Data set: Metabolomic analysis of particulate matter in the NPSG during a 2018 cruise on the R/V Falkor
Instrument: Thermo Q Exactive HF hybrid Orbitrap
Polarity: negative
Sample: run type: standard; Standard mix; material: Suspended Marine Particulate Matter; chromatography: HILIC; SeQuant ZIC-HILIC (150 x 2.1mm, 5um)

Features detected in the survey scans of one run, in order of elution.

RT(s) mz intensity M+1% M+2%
152 238.949 1.1e5 - -
153 126.038 2.5e5 - -
154 130.040 5.3e5 - -
154 198.078 2.6e5 - -
154 144.056 2.4e5 - -
154 172.062 1.9e5 - -
154 217.072 1.5e5 - -
154 210.078 1.5e5 - -
154 119.024 1.2e5 - -
154 229.144 1.1e5 - -
155 180.958 1.7e5 - -
158 61.017 7.2e5 - -
158 60.869 4.8e5 - -
158 281.063 2.1e5 - -
159 82.040 8.0e5 - -
159 68.013 7.2e5 - -
159 60.967 5.7e5 - -
159 60.982 5.0e5 - -
159 150.066 4.8e5 - -
159 99.019 3.3e5 - -
159 173.082 3.0e5 - -
159 100.039 1.8e5 - -
159 137.035 1.7e5 - -
159 245.139 1.0e5 - -
159 227.092 1.0e5 - -
160 75.008 5.3e5 - -
160 304.079 3.7e5 - -
161 116.933 2.8e5 - -
161 256.236 1.9e5 - -
162 375.203 1.4e5 - -
162 399.130 1.3e5 - -
162 89.023 1.3e5 - -
163 60.957 3.2e5 - -
163 227.310 2.0e5 - -
163 213.073 1.6e5 - -
164 226.054 1.4e5 - -
164 393.214 1.1e5 - -
165 61.027 2.4e5 - -
165 277.060 1.8e5 - -
165 242.087 1.7e5 - -
166 157.015 1.4e5 - -
166 305.124 1.0e5 - -
167 185.154 1.6e5 - -
167 275.150 1.1e5 - -
168 105.045 7.2e5 - -
168 82.029 6.7e5 - -
168 130.040 6.2e5 - -
168 92.024 6.2e5 - -
168 148.051 5.9e5 - -
168 120.056 5.7e5 - -
168 121.051 5.6e5 - -
168 133.051 5.6e5 - -
168 136.051 5.6e5 - -
168 82.040 5.4e5 - -
168 131.035 5.3e5 - -
168 171.067 4.8e5 - -
168 81.045 4.5e5 - -
168 157.051 4.3e5 - -
168 122.035 4.3e5 - -
168 186.078 4.2e5 - -
168 124.051 3.7e5 - -
168 147.067 3.6e5 - -
168 107.024 3.5e5 - -
168 175.062 3.1e5 - -
168 189.077 2.4e5 - -
168 263.114 1.5e5 - -
168 127.050 1.3e5 - -
168 136.076 1.2e5 - -
168 257.140 1.0e5 - -
169 68.013 6.5e5 - -
169 134.035 5.3e5 - -
169 150.066 4.9e5 - -
169 86.024 4.8e5 - -
169 163.062 4.6e5 - -
169 159.067 4.3e5 - -
169 118.040 4.3e5 - -
169 162.067 3.2e5 - -
169 114.019 2.9e5 - -
169 108.056 2.0e5 - -
169 121.040 1.9e5 - -
169 96.008 1.8e5 - -
169 202.073 1.8e5 - -
169 93.008 1.8e5 - -
169 119.060 1.5e5 - -
169 137.035 1.5e5 - -
169 241.108 1.3e5 - -
169 191.093 1.1e5 - -
169 373.187 1.0e5 - -
170 278.133 1.2e5 - -
170 247.119 1.1e5 - -
170 60.974 1.9e5 - -
170 190.974 1.2e5 - -
173 72.992 1.2e5 - -
174 124.990 8.1e5 - -
174 227.129 1.6e5 - -
174 100.039 1.2e5 - -
175 213.149 3.6e5 - -
175 146.071 2.6e5 - -
175 273.098 1.8e5 - -
175 63.999 1.7e5 - -
175 210.078 1.5e5 - -
175 134.071 1.3e5 - -
175 83.049 1.1e5 - -
176 121.051 4.9e5 - -
176 133.051 3.9e5 - -
177 331.177 1.4e5 - -
177 134.981 1.3e5 - -
177 245.140 1.1e5 - -
178 560.876 6.9e5 - -
178 96.959 4.0e5 - -
178 562.874 3.6e5 - -
178 338.909 2.5e5 - -
178 84.008 1.5e5 - -
179 229.108 1.5e5 - -
180 430.835 3.9e5 - -
180 216.830 2.6e5 - -
180 61.005 1.7e5 - -
180 198.865 1.6e5 - -
180 257.103 1.3e5 - -
180 60.870 5.1e5 - -
180 212.834 5.0e5 - -
180 517.770 4.2e5 - -
180 61.017 3.6e5 - -
180 125.899 3.4e5 - -
180 417.839 2.8e5 - -
180 303.766 2.4e5 - -
180 383.733 2.1e5 - -
180 651.808 1.9e5 - -
180 132.928 1.5e5 - -
180 305.764 1.5e5 - -
181 194.868 7.6e5 - -
181 105.935 7.5e5 - -
181 294.800 7.5e5 - -
181 292.802 6.7e5 - -
181 196.866 6.6e5 - -
181 61.017 6.2e5 - -
181 60.967 5.7e5 - -
181 207.865 5.4e5 - -
181 296.798 4.0e5 - -
181 107.933 3.7e5 - -
181 285.800 3.3e5 - -
181 385.731 2.1e5 - -
181 328.906 1.7e5 - -
181 435.805 1.4e5 - -
181 103.039 1.2e5 - -
181 257.140 1.0e5 - -
182 214.832 5.8e5 - -
182 508.769 1.9e5 - -
182 192.981 1.6e5 - -
182 287.798 1.4e5 - -
182 294.765 1.3e5 - -
182 506.771 1.2e5 - -
182 275.150 1.2e5 - -
183 130.930 2.7e5 - -
183 419.837 2.5e5 - -
184 82.040 5.1e5 - -
184 92.024 5.0e5 - -
184 65.013 5.0e5 - -
184 105.045 4.6e5 - -
184 148.051 4.5e5 - -
184 136.051 4.0e5 - -
184 121.051 3.7e5 - -
184 110.035 3.3e5 - -
184 159.067 2.9e5 - -
184 515.772 2.6e5 - -
184 115.939 2.4e5 - -
184 283.802 2.3e5 - -
184 134.071 2.1e5 - -
184 162.067 2.1e5 - -
184 99.019 1.7e5 - -
184 120.019 1.7e5 - -
184 146.071 1.6e5 - -
184 108.056 1.4e5 - -
184 161.046 1.1e5 - -
184 191.093 1.1e5 - -
184 152.046 1.0e5 - -
184 233.191 1.0e5 - -
184 115.932 9.9e4 - -
185 145.051 7.3e5 - -
185 157.051 3.7e5 - -
185 131.035 3.4e5 - -
185 649.809 2.5e5 - -
185 346.872 2.0e5 - -
185 437.803 2.0e5 - -
185 519.768 2.0e5 - -
185 227.305 2.0e5 - -
185 187.062 1.8e5 - -
185 198.078 1.6e5 - -
185 227.092 1.0e5 - -
186 123.901 7.1e5 - -
186 60.947 2.5e5 - -
186 66.009 2.3e5 - -
186 239.140 1.2e5 - -
186 199.097 1.0e5 - -
186 164.082 9.9e4 - -
187 61.010 2.0e5 - -
188 61.001 7.8e5 - -
188 83.049 1.0e5 - -
188 99.925 1.0e5 - -
188 151.039 1.0e5 - -
